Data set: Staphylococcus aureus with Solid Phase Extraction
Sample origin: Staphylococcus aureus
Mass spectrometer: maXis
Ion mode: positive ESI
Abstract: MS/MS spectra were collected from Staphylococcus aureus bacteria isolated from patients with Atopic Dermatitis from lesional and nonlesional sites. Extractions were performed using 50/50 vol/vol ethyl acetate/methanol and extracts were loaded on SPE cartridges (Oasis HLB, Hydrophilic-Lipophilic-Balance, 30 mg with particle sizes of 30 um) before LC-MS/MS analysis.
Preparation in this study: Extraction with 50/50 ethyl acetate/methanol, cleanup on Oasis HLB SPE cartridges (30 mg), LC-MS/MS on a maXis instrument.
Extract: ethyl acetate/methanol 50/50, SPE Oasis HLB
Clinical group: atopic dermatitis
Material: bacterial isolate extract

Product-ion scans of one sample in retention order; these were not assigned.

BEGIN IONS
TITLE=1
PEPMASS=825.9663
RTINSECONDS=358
81.0706 76
109.0265 91
226.0813 82
247.9380 99
447.8504 117
451.9367 95
695.9562 131
761.0861 102
767.4759 111
825.9634 999
END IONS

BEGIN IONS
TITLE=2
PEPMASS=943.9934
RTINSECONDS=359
95.0226 904
112.1386 301
176.0482 317
292.9797 301
437.1811 301
544.8329 999
599.1025 491
601.8083 777
697.7725 887
728.1234 792
END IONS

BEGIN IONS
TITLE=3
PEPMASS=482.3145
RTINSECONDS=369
234.8587 63
282.0499 59
283.2640 999
284.2720 214
354.9771 40
402.3478 125
403.3494 132
426.8939 59
482.3181 897
END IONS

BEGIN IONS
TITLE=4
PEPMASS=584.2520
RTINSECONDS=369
102.0903 77
283.2634 456
284.2690 153
285.2745 31
380.3126 30
468.2878 29
504.0093 43
504.2155 29
504.2961 999
505.2934 362
END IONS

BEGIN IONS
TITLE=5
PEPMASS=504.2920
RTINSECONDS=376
102.0920 250
112.0427 81
222.0363 64
241.0770 58
283.2670 947
284.2638 185
286.2790 64
380.3017 88
380.3272 77
504.2966 999
END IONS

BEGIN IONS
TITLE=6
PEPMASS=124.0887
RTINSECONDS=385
115.9661 106
121.0410 124
124.0876 999
END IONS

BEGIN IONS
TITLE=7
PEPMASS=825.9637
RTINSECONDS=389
166.0336 114
245.8913 87
263.9264 88
357.9061 135
373.9182 103
519.3279 125
607.0570 107
693.9496 157
761.4970 96
825.9619 999
END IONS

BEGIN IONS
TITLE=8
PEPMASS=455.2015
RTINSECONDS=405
142.9461 656
144.9384 999
248.2780 246
422.0338 260
427.4060 369
438.3525 712
444.2931 246
END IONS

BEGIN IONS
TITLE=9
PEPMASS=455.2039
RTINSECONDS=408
131.3402 59
154.2883 88
192.7247 46
206.6087 59
421.2249 257
440.2403 59
455.2067 999
END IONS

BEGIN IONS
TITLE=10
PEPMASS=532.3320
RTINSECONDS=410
102.0920 148
181.0836 83
226.1582 44
288.1186 44
311.2923 851
312.2970 299
408.3404 345
532.3282 999
END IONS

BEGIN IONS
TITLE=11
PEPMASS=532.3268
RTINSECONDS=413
102.0896 109
164.9824 52
264.0546 36
311.2979 535
312.3037 76
313.3014 50
398.7223 35
408.3545 45
454.3471 70
532.3292 999
END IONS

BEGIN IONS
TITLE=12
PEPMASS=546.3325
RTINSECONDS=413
263.0468 179
263.0611 239
297.0714 176
319.0644 131
319.1032 260
375.1775 568
431.2233 181
487.2963 999
488.2953 276
546.3346 158
END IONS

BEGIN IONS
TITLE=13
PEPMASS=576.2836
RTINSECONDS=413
212.0629 151
230.0690 999
231.0763 105
234.0356 86
292.0233 75
310.0311 165
311.2052 108
311.2915 91
312.3056 111
496.3343 700
END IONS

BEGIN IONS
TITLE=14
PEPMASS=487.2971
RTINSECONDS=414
263.0449 708
264.0501 149
319.0661 131
319.1027 311
321.1061 91
375.1730 921
376.1776 272
431.2359 763
432.2378 297
487.3015 999
END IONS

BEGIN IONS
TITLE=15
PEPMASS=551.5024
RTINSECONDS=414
115.9665 128
167.8496 118
209.2064 100
212.0568 123
263.0417 103
509.2764 321
510.2519 206
510.2936 241
549.2164 113
551.4949 999
END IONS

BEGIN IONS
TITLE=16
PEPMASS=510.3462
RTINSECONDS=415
150.1103 76
164.1202 92
230.0790 85
297.2765 109
311.2291 79
311.2501 67
311.2942 999
312.2955 129
313.2706 127
431.3915 73
END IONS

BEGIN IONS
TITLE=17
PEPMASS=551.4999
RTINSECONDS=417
95.0122 73
115.9656 69
137.1273 81
248.9216 58
269.2342 61
299.9406 63
325.1874 57
457.2377 57
526.9896 63
551.4993 999
END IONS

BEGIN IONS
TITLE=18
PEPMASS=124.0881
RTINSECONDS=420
124.0889 999
124.1753 38
END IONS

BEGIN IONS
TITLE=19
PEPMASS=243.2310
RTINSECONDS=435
112.0680 297
243.2334 999
END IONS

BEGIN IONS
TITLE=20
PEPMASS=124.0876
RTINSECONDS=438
123.0897 122
124.0419 116
124.0877 999
END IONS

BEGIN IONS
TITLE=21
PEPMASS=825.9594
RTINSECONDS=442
245.9035 115
265.8851 126
266.8681 107
320.9728 101
337.2229 146
561.9337 126
581.9341 172
767.4690 328
768.5113 130
825.9611 999
END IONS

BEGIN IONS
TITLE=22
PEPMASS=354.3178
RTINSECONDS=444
101.0401 174
109.1020 338
121.0678 357
139.0802 232
239.0810 203
289.2495 256
331.1848 280
331.2998 739
332.3078 256
354.3156 999
END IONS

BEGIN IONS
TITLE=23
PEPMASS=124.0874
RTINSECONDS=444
89.2019 40
124.0878 999
END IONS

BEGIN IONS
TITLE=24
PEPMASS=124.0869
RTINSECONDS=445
123.0903 76
124.0380 101
124.0880 999
END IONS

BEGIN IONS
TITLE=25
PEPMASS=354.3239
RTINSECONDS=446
117.0693 624
145.0930 471
226.9507 528
229.7706 471
251.1673 375
330.8902 740
331.2718 922
331.3008 999
332.3180 634
349.2976 336
END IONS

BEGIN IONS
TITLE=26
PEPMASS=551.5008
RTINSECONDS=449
97.1059 36
99.0843 38
110.1034 51
123.1157 32
125.1351 43
207.0204 32
215.1658 46
406.2493 55
513.0533 48
551.5025 999
END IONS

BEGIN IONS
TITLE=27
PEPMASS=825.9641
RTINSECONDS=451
176.0387 270
198.9756 359
266.8867 178
358.9240 161
430.4463 136
581.9553 217
767.4748 164
768.4983 401
769.4977 198
825.9559 999
END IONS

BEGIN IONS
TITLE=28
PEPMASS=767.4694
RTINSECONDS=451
198.9720 999
216.9820 840
351.2255 221
451.2131 227
452.1974 267
475.2649 204
476.2456 301
497.2218 341
503.2690 199
765.4384 182
END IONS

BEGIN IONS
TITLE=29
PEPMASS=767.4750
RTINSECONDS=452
198.9730 542
199.9657 85
225.0948 89
315.2272 84
389.8655 92
464.2653 75
475.2400 82
593.5518 117
765.3135 114
767.4846 999
END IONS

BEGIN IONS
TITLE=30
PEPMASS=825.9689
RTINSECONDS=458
245.8889 163
284.2710 166
299.9428 228
386.9527 200
431.9381 183
475.2520 200
693.9515 194
739.4333 174
767.4930 277
825.9719 999
END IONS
